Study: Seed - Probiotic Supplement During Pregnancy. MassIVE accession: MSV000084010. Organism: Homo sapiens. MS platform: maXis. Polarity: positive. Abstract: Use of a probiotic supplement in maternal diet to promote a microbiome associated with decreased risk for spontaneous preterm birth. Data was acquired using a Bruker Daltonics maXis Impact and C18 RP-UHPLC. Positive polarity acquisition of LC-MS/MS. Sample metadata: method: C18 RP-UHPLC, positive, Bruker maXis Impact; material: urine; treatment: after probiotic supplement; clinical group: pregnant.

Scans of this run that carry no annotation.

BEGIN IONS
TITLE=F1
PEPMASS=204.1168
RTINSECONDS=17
70.0629 60
84.0780 276
85.0255 999
86.0288 26
98.0566 36
98.0931 181
100.0721 310
116.0677 27
126.0871 130
129.0738 34
130.0819 63
143.1140 52
144.0976 123
145.0441 34
158.1239 53
161.1227 33
186.1052 30
204.1196 21
END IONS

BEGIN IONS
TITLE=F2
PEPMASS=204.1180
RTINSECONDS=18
84.0787 83
85.0260 999
86.0303 27
98.0571 42
98.0939 56
100.0726 220
126.0879 69
129.0746 28
144.0977 121
145.0452 53
204.1178 73
END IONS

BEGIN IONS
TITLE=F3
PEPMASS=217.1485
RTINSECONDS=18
70.0626 205
71.0477 32
76.0734 55
84.0787 999
85.0620 54
85.0810 47
86.0941 31
88.0728 42
97.0724 40
98.0570 44
98.0937 49
112.0804 93
113.0644 30
114.0895 70
114.1248 61
115.0839 83
116.0672 229
126.0876 56
130.0835 341
130.1186 230
132.0738 60
134.0554 30
137.0420 55
142.0815 35
144.0966 153
152.0649 53
154.0932 26
157.0922 34
158.0785 286
158.1148 63
171.1460 31
175.1149 99
175.1390 207
200.0940 46
215.1319 26
217.1487 265
END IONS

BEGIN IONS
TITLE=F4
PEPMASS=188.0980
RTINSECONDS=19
67.0521 21
82.0625 84
84.0411 43
84.0784 999
85.0620 137
85.0820 30
95.0465 21
96.0424 45
100.0733 47
101.0578 21
102.0876 39
107.0373 73
122.0961 21
126.0882 57
128.0670 55
130.0445 34
130.0817 25
140.1035 61
142.0835 26
144.1090 362
186.1104 26
188.0981 80
END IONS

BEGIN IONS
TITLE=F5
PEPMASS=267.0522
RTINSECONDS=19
84.0793 53
86.0574 77
91.0532 76
95.0452 61
100.0744 135
110.0682 467
114.0599 53
119.0469 253
121.0391 66
122.0668 199
123.0400 526
124.0454 84
135.0583 43
136.0717 999
137.0412 912
137.0755 131
138.0466 96
138.1015 46
139.0462 76
142.0830 91
147.0402 178
148.0320 72
149.0367 63
150.0565 46
151.0806 66
156.0726 168
163.0805 196
165.0506 750
166.0469 544
167.0499 62
182.0746 270
182.1233 48
183.0805 54
184.0542 215
191.0784 83
211.0999 62
END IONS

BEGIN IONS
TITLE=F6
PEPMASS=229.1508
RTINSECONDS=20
70.0640 193
84.0792 93
96.0791 62
98.0578 22
100.0736 26
109.0735 23
114.0527 105
114.0891 46
116.0682 31
124.0736 53
126.0921 23
130.0836 37
142.0835 999
143.0868 63
144.1100 42
170.0789 31
229.1506 852
END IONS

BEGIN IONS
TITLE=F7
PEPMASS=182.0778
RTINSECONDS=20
77.0373 57
91.0524 999
92.0552 72
95.0475 413
96.0502 26
103.0518 25
107.0470 167
109.0636 40
118.0630 76
119.0468 595
120.0500 51
123.0418 475
124.0459 36
136.0730 616
137.0760 46
147.0413 88
148.0377 52
165.0515 24
166.0464 38
END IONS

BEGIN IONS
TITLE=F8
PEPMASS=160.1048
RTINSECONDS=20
74.0061 37
82.0635 230
83.0467 103
84.0791 32
85.0277 32
98.0563 65
100.0739 999
101.0578 314
103.0508 38
116.0579 47
117.0552 56
124.0760 32
130.0627 122
158.1150 107
160.1046 318
END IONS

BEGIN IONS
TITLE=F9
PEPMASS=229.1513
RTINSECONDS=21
70.0642 179
84.0794 24
96.0790 58
100.0741 60
114.0529 100
114.0891 42
116.0681 28
124.0732 56
142.0840 999
143.0872 60
170.0860 54
229.1513 908
END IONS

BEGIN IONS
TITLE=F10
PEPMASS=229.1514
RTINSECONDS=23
70.0643 177
96.0790 68
98.0581 21
114.0532 96
114.0891 39
116.0687 26
124.0736 52
142.0839 999
143.0872 61
170.0784 29
229.1512 886
END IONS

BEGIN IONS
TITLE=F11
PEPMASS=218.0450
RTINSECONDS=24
70.0643 186
77.0373 21
84.0435 22
84.0798 28
85.0270 999
86.0299 28
86.0952 43
91.0524 55
93.0679 87
103.0524 178
104.0490 26
112.0742 114
115.0847 51
116.0689 50
121.0628 617
122.0655 36
129.0768 29
130.0627 658
132.0421 400
132.0994 30
144.0997 109
148.0600 54
157.0740 286
158.0578 389
159.0630 62
175.0832 71
201.0182 51
203.0780 26
END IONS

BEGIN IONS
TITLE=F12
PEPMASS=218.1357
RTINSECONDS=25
70.0643 64
84.0425 39
84.0794 35
85.0270 999
86.0305 31
86.0955 21
88.0373 20
91.0527 24
103.0531 53
104.0482 44
112.0743 36
115.0852 26
121.0632 105
129.0772 35
130.0632 734
132.0424 441
142.0631 33
144.1000 105
157.0741 273
158.0580 433
159.0624 48
175.0838 54
203.0782 21
218.1347 35
END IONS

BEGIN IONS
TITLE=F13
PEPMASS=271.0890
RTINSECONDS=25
84.0787 32
85.0266 39
97.0260 30
100.0742 70
114.0653 29
121.0626 77
122.0215 999
123.0248 80
125.0689 99
126.0625 21
129.0621 20
139.0479 956
140.0324 592
147.0899 21
148.0363 65
149.0399 62
153.0444 28
165.1020 21
166.0478 69
166.0861 32
167.0511 104
169.1294 20
184.0555 38
193.0936 51
195.0751 76
END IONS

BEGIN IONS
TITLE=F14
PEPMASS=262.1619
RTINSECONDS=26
85.0270 999
86.0293 45
114.0650 98
129.0765 25
144.1003 196
145.0478 159
150.0533 43
162.1120 20
185.0789 37
204.1189 28
262.1623 232
END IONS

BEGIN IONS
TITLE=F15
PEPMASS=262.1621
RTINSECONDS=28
83.0475 30
84.0788 31
85.0273 999
86.0303 46
98.0584 132
99.0435 165
101.0209 67
101.0583 25
103.0364 85
110.0594 25
114.0624 66
123.0418 22
136.0741 24
138.0512 83
140.0823 23
141.0778 22
144.0633 88
144.1001 221
145.0475 122
145.1024 26
150.0525 86
152.0699 33
160.0727 74
167.0540 65
172.0767 39
180.0626 52
200.1238 30
203.0915 34
204.1174 43
218.1339 23
246.1076 22
260.1455 61
262.1628 231
END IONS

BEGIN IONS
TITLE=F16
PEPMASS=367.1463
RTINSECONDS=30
130.0636 211
132.0792 118
144.0792 491
146.0582 136
156.0789 763
157.0824 111
158.0578 79
158.0943 136
160.0738 304
168.0788 297
170.0583 534
171.0609 73
172.0736 93
182.0581 430
183.0634 110
183.0896 80
184.0734 629
185.0757 76
188.0685 361
196.0737 86
200.0683 102
202.0841 461
203.0841 77
208.0739 74
212.0680 252
228.0628 133
229.0948 236
230.0784 999
231.0817 142
240.0984 82
247.1046 111
254.0777 121
258.1092 177
314.1005 98
332.1091 279
350.1204 95
END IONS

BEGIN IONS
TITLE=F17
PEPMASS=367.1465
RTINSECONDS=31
130.0634 263
132.0784 140
144.0787 542
146.0578 150
156.0786 851
157.0831 127
158.0581 90
158.0943 180
160.0739 345
168.0788 324
170.0581 616
171.0614 80
172.0733 113
182.0577 394
183.0636 145
183.0896 83
184.0731 732
185.0775 95
188.0681 355
196.0733 85
198.0893 86
200.0679 126
202.0842 536
208.0741 80
212.0683 276
228.0635 122
229.0946 247
230.0788 999
231.0817 125
240.0998 87
247.1054 99
254.0787 120
258.1096 184
314.0987 92
332.1090 221
350.1198 87
END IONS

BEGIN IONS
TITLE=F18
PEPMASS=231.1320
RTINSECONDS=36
84.0800 999
85.0272 47
85.0604 25
85.0855 27
112.0202 45
114.0878 25
126.0894 391
127.0956 35
129.1015 51
130.0841 110
140.0169 28
140.0685 31
142.0835 59
186.0186 38
189.1218 27
229.1527 65
END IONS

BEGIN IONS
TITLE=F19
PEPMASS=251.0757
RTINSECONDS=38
103.0544 57
104.0557 27
110.0341 50
119.0345 56
120.0794 835
121.0821 79
131.0472 46
136.0616 87
137.0443 999
138.0482 41
149.0631 26
153.0734 23
166.0847 141
167.0764 24
193.0971 38
195.1155 28
END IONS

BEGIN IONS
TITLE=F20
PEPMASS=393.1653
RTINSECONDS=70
118.0645 23
132.0797 33
144.0805 57
146.0596 291
147.0620 34
159.0914 55
170.0603 22
188.0701 999
189.0737 127
205.0965 150
211.0567 117
END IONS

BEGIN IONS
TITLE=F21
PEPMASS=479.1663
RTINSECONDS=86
183.0678 283
184.0708 38
198.0914 999
199.0938 156
END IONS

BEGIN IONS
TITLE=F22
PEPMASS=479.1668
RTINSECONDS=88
159.0793 21
183.0679 310
184.0697 32
198.0919 999
199.0936 159
200.0967 25
222.0029 20
240.0188 21
END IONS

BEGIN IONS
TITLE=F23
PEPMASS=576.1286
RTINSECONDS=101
105.0337 23
162.0532 20
174.0222 361
180.0657 31
192.0325 438
193.0365 48
210.0429 273
211.0468 42
218.0119 848
219.0154 93
228.0547 116
236.0232 966
237.0246 103
254.0333 899
255.0349 74
272.0441 134
309.0905 186
310.0949 28
327.1022 385
328.1025 99
340.0478 36
345.1109 206
346.1194 31
353.0805 159
358.0602 90
371.0901 114
372.0927 28
379.0560 21
397.0698 999
398.0734 187
399.0699 34
415.0815 760
416.0849 154
417.0888 22
END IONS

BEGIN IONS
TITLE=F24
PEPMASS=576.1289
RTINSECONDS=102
105.0306 30
174.0215 376
175.0269 57
180.0623 23
192.0335 476
193.0365 60
210.0433 372
211.0469 26
218.0121 935
219.0152 125
220.0139 25
228.0544 131
229.0589 28
236.0226 999
237.0256 113
238.0269 29
254.0332 819
255.0387 131
272.0438 127
309.0916 245
310.0997 24
327.1027 388
328.1044 71
340.0480 49
345.1140 189
346.1130 38
353.0807 114
354.0826 23
358.0579 30
371.0924 96
397.0698 830
398.0722 189
399.0768 43
415.0816 689
416.0841 139
417.0887 33
END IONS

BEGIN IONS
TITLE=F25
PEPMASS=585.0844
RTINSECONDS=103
105.0333 54
174.0214 41
192.0324 50
202.0474 999
203.0494 89
210.0433 35
218.0126 233
219.0154 28
224.0293 139
236.0226 226
237.0263 30
254.0337 198
255.0376 22
272.0443 43
327.0997 44
383.0813 42
397.0695 132
406.0256 21
415.0834 58
416.0836 32
424.0391 22
END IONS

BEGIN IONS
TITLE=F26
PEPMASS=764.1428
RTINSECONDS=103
180.0681 21
192.0331 42
210.0426 27
218.0116 378
219.0177 48
232.9863 133
236.0222 481
237.0256 49
254.0334 358
255.0387 43
272.0435 61
309.0901 32
326.0687 107
327.1004 69
328.1024 27
344.0807 119
345.1093 47
353.0780 53
371.0918 51
397.0706 999
398.0723 180
399.0754 36
406.0272 160
407.0289 46
415.0803 801
416.0849 153
417.0848 45
424.0363 207
425.0403 58
442.0470 139
443.0516 25
585.0863 108
586.0919 22
587.0975 22
END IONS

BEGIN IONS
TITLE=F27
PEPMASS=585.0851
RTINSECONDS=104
105.0330 27
174.0238 76
175.0255 23
192.0334 105
202.0469 999
203.0499 75
210.0436 70
218.0125 367
219.0164 41
224.0318 102
228.0576 25
232.9826 29
236.0227 394
237.0251 49
254.0339 312
255.0362 27
272.0437 44
309.0916 37
326.0679 26
327.1022 43
344.0780 28
345.1107 22
353.0837 31
383.0807 29
397.0697 126
398.0747 28
406.0273 22
415.0796 76
416.0856 22
END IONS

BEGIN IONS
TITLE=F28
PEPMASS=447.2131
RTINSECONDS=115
90.0913 39
167.0725 102
182.0964 999
183.0993 187
211.0990 81
226.1226 846
227.1257 191
228.1288 20
271.1800 65
END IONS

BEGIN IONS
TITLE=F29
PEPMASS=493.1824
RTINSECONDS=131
183.0677 277
184.0712 30
198.0912 999
199.0947 144
END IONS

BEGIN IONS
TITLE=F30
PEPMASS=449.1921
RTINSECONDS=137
133.0600 27
160.0779 25
167.0751 63
182.0960 784
183.0725 53
183.1000 477
184.1012 43
198.0913 999
199.0931 135
226.1224 100
239.0530 25
257.1644 37
258.1715 57
265.1138 67
289.0743 26
374.1298 41
END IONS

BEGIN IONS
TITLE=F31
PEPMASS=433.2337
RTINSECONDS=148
90.0920 35
134.0614 20
167.0732 115
182.0968 999
183.0996 109
211.0979 24
226.1233 247
227.1245 40
248.0712 22
271.1818 85
END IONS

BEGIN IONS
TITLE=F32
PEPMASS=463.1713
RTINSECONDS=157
167.0727 279
168.0763 37
182.0961 999
183.0993 159
END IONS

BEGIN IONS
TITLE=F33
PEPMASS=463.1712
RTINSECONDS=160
141.1295 21
167.0727 306
169.1210 21
182.0959 999
183.0995 147
255.1032 177
END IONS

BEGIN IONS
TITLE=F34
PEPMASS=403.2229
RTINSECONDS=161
90.0912 24
135.0435 34
167.0727 99
182.0961 999
183.0987 131
211.1448 22
226.1226 174
227.1252 40
271.1813 51
END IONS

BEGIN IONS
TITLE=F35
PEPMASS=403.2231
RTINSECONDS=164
167.0723 81
182.0960 999
183.0992 139
226.1225 244
227.1252 69
271.1805 58
END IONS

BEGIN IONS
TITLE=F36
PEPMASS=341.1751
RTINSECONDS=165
85.0289 109
87.0449 25
89.0587 39
103.0388 30
105.0678 24
106.0653 25
113.0240 35
118.0669 27
122.0593 20
133.0639 36
133.0849 27
136.0754 999
137.0792 73
141.0165 27
144.1003 47
150.0549 24
162.0550 189
163.0579 42
164.0705 497
165.0732 50
180.0658 199
194.0276 22
264.0868 196
265.0899 39
282.0938 69
341.1707 118
END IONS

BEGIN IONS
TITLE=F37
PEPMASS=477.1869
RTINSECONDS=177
167.0725 277
168.0760 36
182.0961 999
183.0995 163
END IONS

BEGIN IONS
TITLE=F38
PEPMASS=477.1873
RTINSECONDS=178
167.0728 270
168.0760 35
182.0962 999
183.0994 154
END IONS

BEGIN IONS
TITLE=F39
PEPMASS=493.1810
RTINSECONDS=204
89.0594 27
103.0390 60
133.0847 27
168.0825 29
180.0794 63
183.0688 21
187.1479 26
198.0916 999
199.0942 159
203.0703 236
204.0748 23
247.2051 33
273.1602 21
354.1802 23
437.2376 53
END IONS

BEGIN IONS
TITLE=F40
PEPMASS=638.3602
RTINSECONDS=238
169.0586 26
193.1192 31
199.0221 38
214.0819 25
271.1643 21
276.1188 36
293.1471 999
294.1497 119
295.1511 20
305.1848 33
351.1411 25
369.1526 252
370.1558 47
END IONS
